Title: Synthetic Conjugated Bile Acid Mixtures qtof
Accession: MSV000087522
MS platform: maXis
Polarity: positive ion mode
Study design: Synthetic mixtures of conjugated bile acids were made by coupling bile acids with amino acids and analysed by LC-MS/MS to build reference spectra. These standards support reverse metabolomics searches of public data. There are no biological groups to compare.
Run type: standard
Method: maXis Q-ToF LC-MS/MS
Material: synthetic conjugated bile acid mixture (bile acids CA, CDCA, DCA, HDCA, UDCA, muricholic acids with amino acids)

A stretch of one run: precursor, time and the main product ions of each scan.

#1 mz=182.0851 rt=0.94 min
81.0415 <118> 82.0541 <75> 84.9559 <83> 91.0538 <999> 92.0575 <85> 95.0482 <560> 97.9674 <197> 110.0710 <157> 113.9635 <201> 119.0497 <390> 123.0432 <352> 130.9689 <77> 136.0517 <72> 136.0786 <551>

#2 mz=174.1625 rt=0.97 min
84.9590 <167> 86.0935 <85> 90.9018 <324> 92.8990 <128> 106.9935 <111> 113.9643 <68> 129.1026 <999> 130.0821 <111> 130.1058 <203> 131.9338 <80> 140.0034 <48> 152.9533 <48>

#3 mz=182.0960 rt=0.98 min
81.0445 <108> 88.9304 <141> 91.0527 <575> 95.0464 <336> 97.9693 <999> 110.0735 <271> 113.9638 <536> 117.9351 <110> 118.0436 <122> 119.0506 <188> 123.0472 <161> 136.0518 <202> 136.0759 <214> 148.9763 <141>

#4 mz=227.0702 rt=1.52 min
81.0426 <95> 82.0511 <87> 83.0590 <324> 93.0439 <207> 95.0586 <53> 109.0622 <153> 110.0714 <799> 118.0396 <55> 136.0519 <999> 137.0524 <99> 138.1011 <52> 154.0647 <97> 182.0570 <49> 182.0949 <357>

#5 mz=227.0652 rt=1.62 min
83.0593 <264> 84.9606 <45> 93.0441 <183> 108.0527 <54> 109.0647 <137> 110.0711 <927> 123.0817 <44> 136.0513 <999> 137.0542 <98> 138.1023 <79> 154.0619 <138> 182.0550 <51> 182.0944 <664> 183.0978 <47>

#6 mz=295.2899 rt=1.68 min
83.9715 <68> 88.9483 <59> 97.9915 <104> 130.1606 <999> 131.1595 <73> 133.9552 <66> 152.9378 <120> 156.9124 <75> 158.9849 <68> 174.9354 <57> 194.9981 <59> 218.8707 <61> 222.9556 <57> 274.9427 <94>

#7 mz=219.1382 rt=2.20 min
84.0790 <999> 84.9578 <41> 85.0648 <47> 85.0844 <92> 112.1125 <57> 127.0866 <160> 128.0707 <84> 155.0836 <136> 156.1024 <171> 173.0936 <56>

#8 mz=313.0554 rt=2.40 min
92.0160 <386> 120.0117 <876> 122.0263 <233> 131.9957 <244> 136.0083 <224> 148.0434 <365> 159.9530 <222> 164.0018 <797> 164.0358 <185> 178.0013 <336> 179.9997 <162> 192.0358 <999> 194.0505 <292> 205.9962 <154>

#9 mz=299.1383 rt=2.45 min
83.0590 <65> 93.0441 <56> 109.0627 <67> 110.0714 <260> 136.0515 <558> 137.0560 <50> 164.0482 <138> 182.0946 <999> 183.0979 <115>

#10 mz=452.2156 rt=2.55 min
114.0550 <113> 130.0502 <252> 142.0861 <799> 144.0831 <118> 146.0605 <247> 185.0927 <158> 188.0718 <999> 189.0773 <146> 202.0746 <221> 205.0980 <137> 231.0998 <520> 232.1003 <113> 270.1094 <127> 433.2404 <139>

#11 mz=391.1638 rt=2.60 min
90.0533 <75> 110.0708 <280> 136.0522 <460> 136.0771 <146> 137.0068 <67> 155.0181 <240> 178.0289 <101> 182.0301 <68> 182.0950 <999> 183.0119 <62> 183.0967 <111> 211.0096 <504> 212.0131 <87> 254.0492 <85>

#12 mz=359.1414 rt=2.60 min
86.0948 <64> 93.0464 <87> 110.0706 <999> 111.0679 <77> 117.9642 <82> 128.0702 <489> 136.0505 <97> 140.0691 <62> 156.0796 <641> 176.0777 <272> 186.0114 <67> 235.0386 <67> 258.9477 <64> 267.1009 <231>

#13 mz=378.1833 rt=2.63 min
104.0509 <114> 116.0710 <225> 128.0716 <552> 158.0269 <112> 158.0953 <327> 173.0971 <204> 175.1208 <519> 176.0766 <999> 176.1258 <106> 177.0792 <143> 178.0696 <132> 225.0886 <177> 273.0897 <107> 378.1826 <582>

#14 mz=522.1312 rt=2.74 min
110.0708 <163> 136.0513 <309> 138.1068 <65> 164.0464 <75> 171.0728 <62> 182.0948 <999> 183.0969 <218> 189.0917 <52> 189.9754 <60> 207.0878 <64> 210.0892 <85> 228.0964 <78> 285.0690 <69> 476.1127 <60>

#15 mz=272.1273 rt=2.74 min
82.0266 <176> 83.0581 <132> 84.0788 <73> 111.0559 <999> 112.0607 <63> 125.0334 <90> 127.0522 <83> 134.0981 <56> 137.0328 <282> 155.0446 <202> 155.0864 <128> 183.0780 <164> 226.0839 <53> 252.9057 <52>

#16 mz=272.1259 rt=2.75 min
83.0585 <173> 84.0401 <123> 99.0430 <57> 109.0360 <68> 111.0552 <999> 120.0277 <71> 125.0351 <57> 137.0370 <138> 138.0405 <93> 147.0316 <70> 174.1128 <66> 183.0791 <129> 184.0806 <66> 234.1574 <59>

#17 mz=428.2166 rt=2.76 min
84.0797 <59> 110.0716 <148> 136.0508 <347> 138.1045 <44> 154.0632 <48> 156.1058 <57> 164.0475 <97> 182.0945 <999> 183.0952 <103> 228.1019 <41>

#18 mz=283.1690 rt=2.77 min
85.0867 <95> 91.0522 <103> 105.0707 <266> 122.0954 <322> 123.1057 <132> 128.0699 <111> 131.0867 <999> 133.1043 <298> 148.1101 <271> 150.1268 <108> 164.0777 <171> 177.0919 <240> 193.1727 <127> 194.1177 <103>

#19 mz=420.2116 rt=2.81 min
110.0730 <176> 146.0478 <96> 179.1063 <104> 184.0719 <96> 184.1074 <213> 186.0764 <125> 188.0989 <218> 208.0072 <93> 225.0396 <187> 247.1425 <999> 261.9759 <122> 272.9857 <112> 311.1361 <99> 420.2062 <138>

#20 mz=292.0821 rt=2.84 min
123.0445 <263> 135.0451 <418> 139.0400 <231> 152.0719 <999> 153.0740 <354> 165.9928 <187> 175.0047 <219> 179.0012 <258> 185.0168 <224> 193.0207 <204> 229.0439 <199> 254.0331 <357> 255.0413 <332> 292.0826 <226>

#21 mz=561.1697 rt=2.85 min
174.0557 <40> 224.0943 <101> 292.0813 <999> 293.0853 <123>

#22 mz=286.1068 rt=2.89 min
81.0425 <89> 108.0559 <77> 110.0717 <188> 135.0461 <104> 136.0504 <999> 137.0565 <89> 138.1024 <74> 152.0719 <128> 164.0831 <690> 168.0782 <771> 178.0509 <163> 180.1076 <76> 196.1111 <166> 240.0998 <92>

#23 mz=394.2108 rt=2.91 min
112.0859 <100> 116.0709 <170> 120.0808 <509> 142.0875 <92> 146.0619 <112> 148.1151 <269> 158.0934 <139> 175.1203 <217> 192.1039 <999> 193.1072 <152> 247.1428 <217> 289.1206 <93> 290.1255 <75> 394.2131 <325>

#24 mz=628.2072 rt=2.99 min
232.0579 <999> 233.0591 <162> 440.0835 <55> 441.1232 <469> 442.1301 <57> 625.0392 <42>

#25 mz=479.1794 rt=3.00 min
98.0944 <73> 110.0713 <345> 120.0793 <82> 136.0500 <164> 142.0885 <106> 156.0791 <149> 164.0501 <123> 182.0965 <999> 190.0738 <84> 224.0946 <97> 225.0970 <78> 231.1144 <121> 232.0674 <162> 291.1194 <84>

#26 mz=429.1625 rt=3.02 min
110.0714 <120> 136.0535 <316> 137.0541 <79> 138.1064 <130> 164.0525 <84> 164.0855 <99> 182.0953 <156> 192.0371 <258> 208.0755 <112> 210.1267 <137> 213.0491 <74> 254.1159 <999> 255.1169 <112> 300.1169 <79>

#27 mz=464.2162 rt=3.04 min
130.0655 <279> 132.0279 <613> 156.0818 <987> 157.0848 <213> 159.0779 <599> 160.0602 <295> 167.0155 <215> 197.0727 <219> 199.0890 <230> 208.0476 <338> 225.0690 <613> 243.1143 <509> 245.1320 <999> 280.0688 <306>

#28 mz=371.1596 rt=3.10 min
93.0426 <89> 110.0709 <577> 136.0505 <964> 138.1037 <365> 164.0480 <124> 164.0838 <458> 182.0945 <999> 183.0996 <89> 192.0789 <122> 208.0743 <107> 210.1266 <276> 226.0872 <96> 254.1167 <520> 255.1144 <91>

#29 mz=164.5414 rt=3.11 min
84.9589 <108> 91.0532 <550> 93.0694 <134> 95.0467 <166> 107.0487 <342> 108.0551 <103> 119.0489 <147> 119.0847 <183> 121.0675 <183> 134.0583 <183> 135.0692 <999> 136.0732 <205> 145.0495 <124> 147.0831 <125>

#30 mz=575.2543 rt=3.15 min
181.0971 <181> 299.1239 <999> 300.1260 <171>

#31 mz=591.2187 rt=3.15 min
243.0663 <217> 261.0801 <168> 262.0616 <126> 269.0489 <215> 279.0907 <132> 287.0602 <292> 305.0674 <999> 321.1053 <222> 322.1017 <125> 324.0918 <138> 455.1443 <176> 499.1350 <186> 545.1778 <137> 591.2166 <141>

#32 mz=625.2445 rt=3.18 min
475.9949 <47> 477.9911 <65> 540.0065 <167> 541.0093 <45> 558.0195 <50> 622.0283 <999> 623.0315 <181>

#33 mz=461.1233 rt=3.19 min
165.0029 <249> 190.0361 <241> 191.0177 <999> 208.0440 <631> 216.0145 <579> 217.0202 <277> 234.0267 <514> 254.0154 <607> 254.0487 <448> 256.0316 <285> 262.0194 <229> 280.0298 <586> 280.0674 <539> 297.0556 <550>

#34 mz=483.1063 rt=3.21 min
247.0567 <80> 248.0289 <43> 278.0523 <69> 294.1048 <78> 322.0382 <319> 348.0565 <50> 365.0803 <999> 366.0764 <183> 367.0770 <68> 437.0672 <86> 483.1049 <481>

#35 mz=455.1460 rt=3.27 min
116.0725 <57> 188.0312 <133> 192.0091 <131> 208.0975 <54> 220.0041 <862> 221.0054 <104> 222.0029 <48> 232.0603 <66> 234.0748 <633> 235.0756 <80> 264.0773 <86> 266.0458 <999> 267.0514 <82> 270.1042 <87>

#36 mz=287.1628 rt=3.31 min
98.0974 <219> 107.0493 <112> 114.0547 <92> 142.0866 <999> 143.0899 <79> 153.0795 <51> 161.0433 <71> 167.0472 <60> 167.1241 <73> 178.0551 <78> 180.0861 <54> 195.1184 <128> 203.0653 <47> 246.0627 <51>

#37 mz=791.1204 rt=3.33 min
289.0319 <130> 407.0572 <999> 408.0600 <158> 409.0546 <110>

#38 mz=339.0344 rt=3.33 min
76.0201 <155> 84.9600 <93> 105.9816 <115> 120.0095 <91> 131.9931 <697> 136.0060 <152> 138.1104 <104> 148.0452 <999> 164.0033 <494> 164.0359 <155> 173.0504 <93> 192.0335 <438> 193.0387 <270> 194.0495 <152>

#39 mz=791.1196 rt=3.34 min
216.0332 <44> 289.0318 <115> 407.0573 <999> 408.0597 <141> 409.0573 <100>

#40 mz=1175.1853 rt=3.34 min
407.0573 <999> 408.0603 <144> 409.0554 <101>

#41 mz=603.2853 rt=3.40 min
195.1129 <183> 313.1396 <999> 314.1422 <138>

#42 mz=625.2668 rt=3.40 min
289.0796 <108> 335.1212 <216> 393.9726 <45> 413.9778 <47> 475.9949 <47> 477.9901 <79> 540.0076 <170> 558.0176 <66> 622.0286 <999> 623.0331 <213>

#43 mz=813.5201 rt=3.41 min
115.0869 <224> 469.3456 <59> 487.3547 <154> 488.3555 <40> 505.3634 <177> 506.3662 <60> 523.3752 <999> 524.3787 <312> 525.3813 <68>

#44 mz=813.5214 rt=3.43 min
115.0875 <196> 469.3429 <60> 487.3571 <144> 488.3556 <42> 505.3636 <171> 506.3631 <73> 523.3752 <999> 524.3776 <400> 525.3792 <81>

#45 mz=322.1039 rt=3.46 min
110.0717 <230> 111.0538 <166> 131.0892 <103> 167.0166 <108> 187.0941 <95> 188.0687 <154> 192.0540 <164> 193.0637 <166> 204.0380 <164> 232.0719 <340> 251.0911 <93> 276.0598 <257> 294.1216 <223> 322.1016 <999>

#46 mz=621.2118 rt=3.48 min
322.1041 <999> 323.1085 <130> 331.9552 <100> 351.9655 <84> 393.9748 <155> 413.9790 <131> 415.9749 <148> 455.9889 <202> 457.9861 <85> 475.9952 <325> 477.9944 <351> 540.0053 <801> 541.0170 <94> 558.0170 <329>

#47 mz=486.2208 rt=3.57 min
110.0669 <136> 115.0865 <221> 116.0734 <208> 136.0530 <945> 142.0864 <305> 164.0872 <203> 182.0947 <999> 192.0798 <212> 226.0865 <305> 254.1171 <884> 255.1174 <160> 300.1272 <158> 350.1525 <310> 394.1419 <185>

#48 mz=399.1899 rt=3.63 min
93.0425 <76> 109.0649 <88> 110.0716 <490> 136.0518 <900> 138.1039 <328> 164.0839 <454> 182.0946 <999> 183.0989 <120> 192.0792 <83> 208.0755 <94> 210.1250 <251> 226.0843 <187> 254.1163 <912> 255.1174 <189>

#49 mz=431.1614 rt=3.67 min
136.0514 <492> 137.0959 <70> 138.1031 <94> 164.0838 <296> 182.0943 <437> 183.1004 <105> 208.0711 <83> 210.0895 <58> 210.1261 <157> 226.1089 <999> 227.1098 <106> 228.1113 <60> 254.1162 <854> 255.1197 <57>

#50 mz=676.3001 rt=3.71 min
202.0484 <76> 248.0898 <999> 249.0914 <122> 473.1859 <265> 474.1873 <67>

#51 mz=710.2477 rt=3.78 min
242.0703 <160> 260.0835 <241> 263.9919 <148> 278.0944 <999> 296.1028 <340> 310.0354 <284> 317.0819 <207> 361.0750 <137> 375.1476 <215> 461.0919 <510> 462.1000 <123> 474.3251 <107> 479.1032 <452> 507.1335 <397>

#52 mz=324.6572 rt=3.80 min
86.0948 <175> 102.0540 <336> 158.1187 <999> 182.0951 <249> 210.0920 <115> 214.0761 <215> 232.0925 <115> 242.0736 <271> 250.1003 <272> 260.0838 <598> 261.0876 <112> 278.0937 <963> 279.0984 <112> 296.1041 <455>

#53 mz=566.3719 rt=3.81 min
113.0707 <131> 133.0985 <92> 159.0780 <999> 176.1050 <87> 319.2471 <56> 337.2558 <192> 354.2773 <65> 355.2715 <112> 364.1039 <155> 380.2652 <60> 530.3621 <245> 531.3613 <100> 548.3643 <90> 566.3784 <246>

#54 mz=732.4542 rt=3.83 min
182.0957 <133> 183.0776 <128> 228.1049 <166> 248.0884 <305> 310.0366 <154> 342.1773 <174> 455.0378 <115> 473.1968 <264> 528.3356 <128> 650.3945 <115> 696.4374 <128> 714.4311 <164> 715.4503 <230> 732.4503 <999>

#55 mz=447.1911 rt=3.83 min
136.0514 <209> 164.0249 <199> 174.0516 <136> 182.0951 <616> 183.0947 <146> 195.1148 <125> 202.0493 <209> 232.0884 <157> 242.0707 <134> 248.0898 <999> 250.1011 <119> 260.0815 <341> 263.9947 <127> 278.0939 <433>

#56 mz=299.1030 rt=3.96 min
103.0036 <118> 120.0828 <312> 130.0648 <999> 131.0686 <155> 132.0837 <113> 144.0816 <130> 146.0147 <112> 148.1143 <138> 159.0934 <158> 181.0750 <666> 182.0312 <126> 192.1069 <156> 268.0886 <161> 299.1017 <768>

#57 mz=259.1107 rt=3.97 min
120.0806 <174> 128.0026 <72> 130.0646 <116> 132.0810 <612> 142.0646 <136> 158.0829 <107> 159.0929 <509> 167.0587 <89> 169.0776 <330> 170.0627 <498> 185.0730 <999> 186.0768 <73> 231.1176 <333> 232.1224 <72>

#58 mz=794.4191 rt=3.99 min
299.1032 <864> 300.1061 <118> 321.0843 <46> 518.3101 <999> 519.3138 <299> 520.3167 <58>

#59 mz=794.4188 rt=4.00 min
299.1037 <816> 300.1058 <137> 321.0860 <54> 518.3097 <999> 519.3146 <258>

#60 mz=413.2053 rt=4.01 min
86.0944 <108> 110.0714 <120> 130.0648 <53> 136.0514 <675> 138.1015 <254> 154.0633 <108> 164.0839 <306> 182.0950 <609> 210.1277 <162> 226.0800 <72> 254.1169 <999> 255.1194 <66> 299.1280 <54> 300.1201 <64>

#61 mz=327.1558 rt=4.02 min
84.0444 <60> 89.9606 <58> 93.0430 <62> 110.0719 <204> 136.0525 <87> 138.1005 <68> 148.1177 <64> 181.1469 <70> 192.1069 <58> 210.0132 <60> 213.1687 <57> 229.0657 <58> 325.1663 <111> 327.1552 <999>

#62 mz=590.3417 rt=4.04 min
110.0713 <415> 116.0692 <80> 156.0787 <999> 157.0805 <127> 158.0948 <161> 175.1202 <140> 186.1218 <108> 200.0684 <340> 227.0937 <84> 307.0934 <207> 324.0690 <120> 427.1101 <105> 502.2310 <86> 516.3065 <80>

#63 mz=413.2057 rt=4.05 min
86.0946 <95> 110.0715 <258> 136.0520 <864> 137.0572 <103> 138.1033 <296> 164.0832 <467> 182.0944 <895> 183.0969 <114> 208.0748 <87> 210.1274 <114> 226.0871 <87> 249.1379 <93> 254.1159 <999> 255.1219 <137>

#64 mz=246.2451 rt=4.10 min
88.0738 <183> 102.0886 <102> 106.0852 <133> 107.0863 <71> 123.0813 <71> 131.0847 <102> 145.0996 <73> 157.1004 <114> 163.0078 <77> 171.1221 <60> 217.1987 <77> 228.2392 <158> 244.2160 <96> 246.2461 <999>

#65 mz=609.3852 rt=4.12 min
95.0846 <35> 116.0686 <44> 158.0947 <42> 175.1201 <659> 219.1119 <823> 220.1142 <64> 355.2695 <34> 609.3860 <999>

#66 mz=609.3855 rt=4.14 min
158.0950 <54> 175.1205 <594> 176.1256 <80> 219.1122 <976> 220.1131 <67> 609.3859 <999>

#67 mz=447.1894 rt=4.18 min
83.0575 <209> 110.0695 <242> 120.0822 <230> 136.0513 <812> 138.1034 <383> 148.1142 <134> 164.0441 <161> 164.0840 <380> 182.0943 <773> 192.1056 <219> 210.1270 <132> 228.1029 <283> 254.1158 <999> 255.1177 <129>

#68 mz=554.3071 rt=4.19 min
221.9921 <71> 324.9867 <61> 344.0846 <70> 355.2628 <61> 464.2804 <71> 475.2514 <90> 492.2710 <144> 504.2513 <102> 508.3326 <66> 510.2783 <240> 510.3221 <129> 511.2909 <105> 538.7434 <80> 554.3059 <999>

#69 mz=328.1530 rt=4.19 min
83.0593 <115> 93.0439 <67> 95.0588 <85> 109.0649 <81> 110.0708 <518> 136.0512 <999> 138.1051 <365> 164.0834 <373> 182.0942 <903> 183.1016 <65> 208.0707 <76> 210.0883 <157> 210.1272 <165> 254.1140 <201>

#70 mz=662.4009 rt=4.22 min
110.0706 <293> 136.0781 <74> 156.0791 <999> 157.0798 <88> 501.3523 <82> 510.3285 <211> 511.3415 <51> 523.3798 <72> 528.3447 <303> 529.3447 <164> 546.3541 <891> 547.3593 <233> 548.3632 <100> 634.8857 <56>

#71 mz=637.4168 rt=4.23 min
112.0877 <51> 187.1093 <51> 229.1336 <98> 232.0613 <62> 247.1411 <999> 248.1459 <126> 547.3817 <209> 548.3925 <73> 637.4166 <665>

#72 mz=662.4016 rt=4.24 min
110.0705 <385> 120.9355 <80> 156.0779 <999> 157.0803 <119> 358.1090 <78> 510.3390 <95> 527.3474 <97> 528.3413 <290> 546.3582 <975> 547.3592 <526> 619.2624 <69> 626.3959 <74> 660.4366 <84> 662.4012 <149>

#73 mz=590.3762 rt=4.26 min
111.0564 <424> 152.0721 <648> 156.0794 <308> 181.0529 <263> 183.0784 <999> 198.0780 <801> 227.1837 <169> 337.2590 <240> 355.2653 <161> 506.3243 <230> 527.3391 <422> 528.3528 <183> 529.3655 <188> 552.3389 <230>

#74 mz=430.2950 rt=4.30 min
86.0936 <97> 121.0974 <159> 130.0660 <110> 134.1076 <105> 136.0729 <108> 173.0175 <100> 199.1512 <97> 204.0555 <94> 243.0481 <94> 244.0690 <156> 276.2731 <108> 299.1014 <240> 337.2578 <205> 430.2924 <999>

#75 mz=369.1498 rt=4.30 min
100.0736 <96> 104.0549 <100> 119.0842 <157> 120.0811 <999> 121.0848 <146> 135.1217 <81> 146.0627 <130> 148.1160 <377> 163.1142 <113> 192.1041 <853> 193.1123 <135> 199.1592 <83> 337.2573 <191> 354.2827 <91>

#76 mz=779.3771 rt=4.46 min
208.0444 <145> 237.0262 <148> 254.0504 <166> 297.0531 <62> 337.2539 <120> 343.0636 <232> 343.0984 <616> 344.1019 <72> 389.1039 <999> 390.1079 <91> 391.1101 <58> 743.3567 <156> 744.3661 <64> 761.3598 <74>

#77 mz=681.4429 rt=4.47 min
86.0962 <63> 110.0716 <48> 158.0941 <75> 183.1480 <45> 217.1596 <47> 324.0508 <100> 524.2896 <52> 524.3196 <49> 584.3030 <48> 603.3698 <47> 661.3956 <45> 663.4291 <54> 664.4106 <47> 681.4422 <999>

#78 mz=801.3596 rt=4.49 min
187.0118 <34> 248.0954 <34> 365.0732 <38> 408.2517 <34> 596.3045 <35> 686.7669 <34> 699.2987 <32> 755.2976 <32> 755.4005 <38> 756.3411 <33> 765.3331 <33> 797.4202 <33> 799.3651 <34> 801.3583 <999>

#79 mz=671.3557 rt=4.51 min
104.0515 <181> 146.0296 <337> 159.1203 <97> 191.0501 <162> 192.0355 <728> 193.0447 <84> 218.0538 <227> 235.0466 <94> 264.0557 <122> 269.1935 <88> 281.0823 <999> 282.0860 <141> 337.2582 <124> 572.2881 <80>

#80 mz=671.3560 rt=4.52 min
142.0855 <156> 144.1046 <236> 146.0288 <555> 172.0428 <208> 185.1329 <149> 187.0098 <236> 192.0345 <460> 235.0423 <267> 281.0818 <999> 282.0813 <177> 337.2519 <288> 363.1308 <123> 505.3177 <156> 589.2824 <123>

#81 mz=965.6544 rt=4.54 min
319.2456 <90> 337.2550 <418> 338.2608 <93> 355.2672 <400> 356.2712 <116> 429.3044 <999> 430.3044 <245> 431.3072 <75> 447.3132 <983> 448.3160 <204> 449.3196 <56> 465.3239 <355> 466.3237 <80> 505.3139 <60>

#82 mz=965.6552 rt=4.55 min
149.1368 <58> 337.2542 <353> 338.2630 <139> 355.2655 <316> 356.2692 <187> 429.3020 <999> 430.3023 <257> 431.3023 <82> 447.3109 <815> 448.3224 <173> 449.3169 <85> 465.3222 <488> 505.3134 <135> 506.3193 <85>

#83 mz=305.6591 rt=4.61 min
95.0830 <211> 165.0598 <133> 168.0825 <124> 187.1107 <147> 206.1173 <449> 214.1228 <190> 215.1217 <639> 224.1260 <999> 227.1836 <121> 233.1320 <431> 238.0424 <227> 256.0514 <367> 256.1375 <158> 297.1466 <124>

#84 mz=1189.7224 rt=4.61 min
559.3771 <50> 577.3835 <42> 595.3958 <71> 617.3757 <220> 618.3754 <999> 619.3784 <342> 620.3826 <74>

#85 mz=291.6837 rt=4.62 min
105.0704 <242> 110.0716 <999> 121.1050 <201> 135.1183 <258> 138.1037 <908> 143.0844 <205> 145.1046 <345> 156.0780 <924> 159.1193 <461> 171.1158 <183> 177.1282 <299> 182.0945 <493> 184.1110 <646> 228.1021 <378>

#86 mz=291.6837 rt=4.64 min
105.0698 <282> 110.0714 <999> 121.1042 <252> 138.1025 <628> 145.1032 <231> 147.1180 <299> 156.0787 <775> 159.1179 <574> 161.1351 <308> 173.1380 <175> 177.1288 <205> 184.1134 <269> 220.1465 <191> 228.1009 <441>

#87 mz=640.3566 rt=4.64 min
115.0857 <50> 182.0970 <128> 204.0780 <61> 232.0720 <56> 250.0839 <151> 252.0852 <28> 514.3509 <28> 547.3857 <163> 548.3814 <59> 593.3160 <213> 594.3087 <51> 637.4230 <113> 638.4210 <94> 640.3588 <999>

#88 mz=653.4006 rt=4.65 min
84.0786 <208> 129.1033 <408> 130.0868 <172> 147.1137 <319> 337.2504 <203> 355.2632 <84> 483.3606 <69> 501.3697 <765> 502.3743 <187> 519.3810 <999> 520.3866 <300> 616.3165 <83> 617.3278 <96> 618.3667 <73>

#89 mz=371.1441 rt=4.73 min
159.1185 <430> 165.1267 <242> 191.9491 <235> 209.9584 <517> 211.1470 <242> 227.9700 <330> 235.9385 <245> 244.0528 <282> 260.0926 <390> 322.9737 <290> 337.2558 <762> 340.9792 <302> 355.2656 <999> 369.0078 <247>

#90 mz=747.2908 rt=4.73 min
204.0269 <47> 228.1009 <79> 269.9848 <76> 489.3683 <54> 522.2815 <170> 556.2703 <54> 557.2762 <57> 588.2440 <170> 589.2425 <64> 629.2631 <53> 701.2587 <87> 702.2540 <85> 726.3077 <63> 747.2897 <999>

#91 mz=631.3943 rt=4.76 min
84.0793 <9> 159.1196 <8> 183.0892 <8> 219.1404 <9> 241.0870 <13> 241.1218 <10> 498.3616 <12> 513.3063 <8> 513.3693 <138> 514.3705 <58> 559.3783 <9> 585.3577 <11> 586.2912 <9> 631.3934 <999>
